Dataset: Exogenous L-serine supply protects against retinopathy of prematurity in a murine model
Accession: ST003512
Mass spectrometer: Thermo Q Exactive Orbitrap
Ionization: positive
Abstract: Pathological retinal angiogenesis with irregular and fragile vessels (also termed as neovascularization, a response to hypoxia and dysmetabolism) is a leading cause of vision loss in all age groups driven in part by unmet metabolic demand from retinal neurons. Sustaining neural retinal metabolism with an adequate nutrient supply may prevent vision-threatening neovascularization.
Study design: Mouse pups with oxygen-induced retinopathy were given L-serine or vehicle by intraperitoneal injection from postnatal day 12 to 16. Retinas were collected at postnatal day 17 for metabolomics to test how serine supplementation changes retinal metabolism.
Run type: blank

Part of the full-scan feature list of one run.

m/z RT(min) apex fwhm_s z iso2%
381.078 12.18 2.5e4 12 - -
254.974 12.18 1.4e4 164 - -
142.086 12.18 6.4e3 38 - -
88.458 12.18 6.0e3 32 - -
133.061 12.21 2.9e4 17 - -
298.902 12.21 1.6e4 21 - -
164.920 12.21 1.2e4 23 - -
87.056 12.21 8.9e3 40 - -
167.036 12.21 6.0e3 8 - -
69.893 12.21 5.9e3 72 - -
236.898 12.23 1.6e4 21 - -
188.175 12.23 7.2e3 51 - -
180.903 12.23 6.9e3 25 - -
115.087 12.23 6.4e3 35 - -
276.166 12.23 6.3e3 7 - -
242.907 12.25 7.8e3 15 - -
340.883 12.25 6.9e3 35 - -
151.061 12.25 5.7e3 17 - -
164.930 12.28 2.2e4 25 - -
217.949 12.28 1.3e4 24 - -
97.040 12.28 9.5e3 134 - -
176.102 12.28 8.0e3 25 - -
118.050 12.28 7.5e3 33 - -
114.112 12.28 7.4e3 122 - -
150.055 12.28 6.7e3 60 - -
136.075 12.28 6.6e3 19 - -
144.065 12.28 6.3e3 24 - -
187.143 12.28 6.3e3 84 - -
161.092 12.30 2.7e4 141 - -
190.126 12.30 1.1e4 113 - -
143.081 12.30 8.3e3 35 - -
292.894 12.30 6.4e3 35 - -
354.897 12.30 6.0e3 36 - -
210.096 12.32 4.2e4 35 - -
134.044 12.32 1.0e4 33 - -
208.127 12.32 6.4e3 17 - -
182.081 12.32 5.8e3 28 - -
144.951 12.35 3.6e4 14 - -
322.873 12.35 9.8e3 29 - -
116.082 12.35 8.3e3 125 - -
244.092 12.35 7.4e3 33 - -
167.025 12.35 6.5e3 29 - -
144.102 12.35 6.4e3 18 - -
380.893 12.35 5.9e3 14 - -
129.066 12.37 2.1e4 11 - -
262.906 12.37 1.9e4 31 - -
316.864 12.37 1.1e4 28 - -
125.076 12.37 8.7e3 31 - -
122.008 12.37 5.8e3 63 - -
256.935 12.39 6.8e3 45 - -
292.120 12.39 6.4e3 103 - -
324.927 12.42 1.7e4 26 - -
72.045 12.42 6.9e3 70 - -
184.180 12.42 6.7e3 39 - -
176.091 12.42 6.2e3 90 - -
179.977 12.42 5.9e3 33 - -
145.014 12.44 3.7e4 17 - -
275.933 12.44 1.6e4 22 - -
158.921 12.44 1.1e4 35 - -
286.150 12.44 1.1e4 17 - -
207.158 12.44 5.9e3 25 - -
398.933 12.44 5.6e3 17 - -
360.857 12.46 1.2e4 35 - -
380.922 12.46 1.1e4 28 - -
338.875 12.46 7.6e3 36 - -
309.015 12.46 7.5e3 39 - -
140.010 12.46 6.9e3 17 - -
297.915 12.46 6.8e3 29 - -
362.912 12.46 6.6e3 15 - -
203.006 12.46 6.0e3 13 - -
373.910 12.46 5.7e3 19 - -
218.983 12.49 3.3e4 38 - -
340.930 12.49 2.2e4 37 - -
356.886 12.49 2.1e4 27 - -
318.966 12.49 1.9e4 32 - -
440.823 12.49 1.3e4 25 - -
303.118 12.49 9.0e3 89 - -
336.893 12.49 8.8e3 17 - -
118.032 12.49 8.1e3 708 - -
200.127 12.49 7.9e3 74 - -
305.097 12.49 7.8e3 6 - -
327.078 12.49 6.8e3 7 - -
420.896 12.49 6.7e3 8 - -
179.063 12.49 6.5e3 97 - -
277.919 12.49 6.3e3 29 - -
278.909 12.51 3.8e4 24 - -
316.893 12.51 3.8e4 31 - -
278.974 12.51 3.8e4 48 - -
380.857 12.51 2.3e4 22 - -
156.111 12.51 1.0e4 20 - -
396.860 12.51 9.8e3 13 - -
164.091 12.51 9.8e3 22 - -
165.126 12.51 8.0e3 18 - -
83.050 12.51 7.6e3 76 - -
456.826 12.51 6.8e3 10 - -
415.866 12.51 6.8e3 21 - -
400.896 12.51 6.2e3 14 - -
177.057 12.51 6.0e3 77 - -
164.084 12.53 3.2e4 22 - -
157.073 12.53 1.2e4 21 - -
484.115 12.53 9.7e3 11 - -
102.071 12.53 9.3e3 21 - -
354.865 12.53 7.2e3 20 - -
159.047 12.53 6.9e3 79 - -
269.023 12.53 6.7e3 11 - -
112.095 12.53 6.6e3 43 - -
131.118 12.53 6.1e3 85 - -
111.068 12.53 5.8e3 12 - -
144.950 12.56 3.4e4 38 - -
89.068 12.56 2.0e4 24 - -
146.948 12.56 1.7e4 58 - -
120.966 12.56 1.3e4 33 - -
117.076 12.56 9.2e3 18 - -
100.056 12.56 9.2e3 22 - -
165.049 12.56 8.4e3 19 - -
300.891 12.58 3.7e4 31 - -
222.979 12.58 3.0e4 33 - -
335.900 12.58 7.3e3 25 - -
189.159 12.58 7.1e3 47 - -
384.893 12.58 6.6e3 25 - -
418.841 12.58 6.6e3 18 - -
316.960 12.58 6.5e3 18 - -
151.011 12.58 6.5e3 38 - -
340.901 12.58 6.1e3 10 - -
93.045 12.60 2.1e4 24 - -
386.046 12.60 1.2e4 14 - -
138.066 12.60 6.7e3 18 - -
358.875 12.60 6.4e3 14 - -
216.035 12.60 6.0e3 20 - -
240.924 12.60 5.8e3 21 - -
195.967 12.63 9.4e3 32 - -
204.043 12.63 8.3e3 35 - -
439.141 12.63 8.0e3 22 - -
221.863 12.63 5.7e3 64 - -
88.040 12.65 2.9e4 11 - -
176.102 12.65 2.8e4 15 - -
316.284 12.65 6.4e3 14 - -
158.081 12.65 6.2e3 28 - -
225.195 12.65 6.1e3 15 - -
284.098 12.65 5.7e3 19 - -
146.117 12.65 5.7e3 15 - -
240.989 12.67 4.2e4 32 - -
95.061 12.67 2.1e4 40 - -
394.871 12.67 1.0e4 40 - -
304.123 12.67 8.8e3 32 - -
156.112 12.67 7.6e3 17 - -
92.047 12.69 1.5e4 10 - -
86.065 12.69 9.1e3 8 - -
224.044 12.69 7.6e3 33 - -
176.091 12.69 6.3e3 6 - -
79.044 12.72 2.2e4 8 - -
146.947 12.72 1.5e4 37 - -
278.124 12.72 1.3e4 8 - -
372.149 12.72 1.0e4 39 - -
177.957 12.72 9.8e3 32 - -
140.081 12.72 7.5e3 38 - -
320.955 12.72 5.5e3 17 - -
318.892 12.74 2.4e4 6 - -
347.144 12.74 7.7e3 63 - -
379.237 12.74 6.5e3 38 - -
122.008 12.74 6.2e3 10 - -
212.164 12.74 5.9e3 43 - -
178.958 12.77 1.1e4 44 - -
78.985 12.77 7.8e3 55 - -
144.065 12.77 6.3e3 38 - -
280.963 12.79 3.0e4 36 - -
145.013 12.79 2.9e4 10 - -
255.937 12.79 9.5e3 52 - -
447.346 12.79 6.7e3 17 - -
279.231 12.79 6.0e3 23 - -
83.086 12.79 5.9e3 20 - -
127.098 12.81 3.7e4 55 - -
193.987 12.81 2.0e4 17 - -
267.034 12.81 1.9e4 26 - -
338.941 12.81 1.6e4 15 - -
314.904 12.81 1.6e4 13 - -
363.014 12.81 1.2e4 11 - -
116.011 12.81 8.9e3 15 - -
248.964 12.81 7.5e3 13 - -
285.000 12.81 7.2e3 13 - -
153.957 12.81 7.0e3 12 - -
282.945 12.81 6.5e3 9 - -
135.101 12.81 5.5e3 23 - -
177.960 12.83 1.7e4 44 - -
366.908 12.83 1.5e4 13 - -
388.341 12.83 1.3e4 38 - -
69.034 12.83 1.3e4 120 - -
204.086 12.83 1.0e4 54 - -
300.881 12.83 7.5e3 13 - -
303.011 12.83 7.4e3 19 - -
84.677 12.83 6.9e3 60 - -
262.960 12.83 5.9e3 7 - -
237.927 12.83 5.5e3 11 - -
74.072 12.85 1.9e4 266 - -
118.061 12.85 1.1e4 9 - -
142.050 12.85 7.3e3 40 - -
203.113 12.85 6.3e3 5 - -
88.459 12.85 5.8e3 44 - -
297.896 12.88 1.2e4 16 - -
356.290 12.88 1.1e4 342 - -
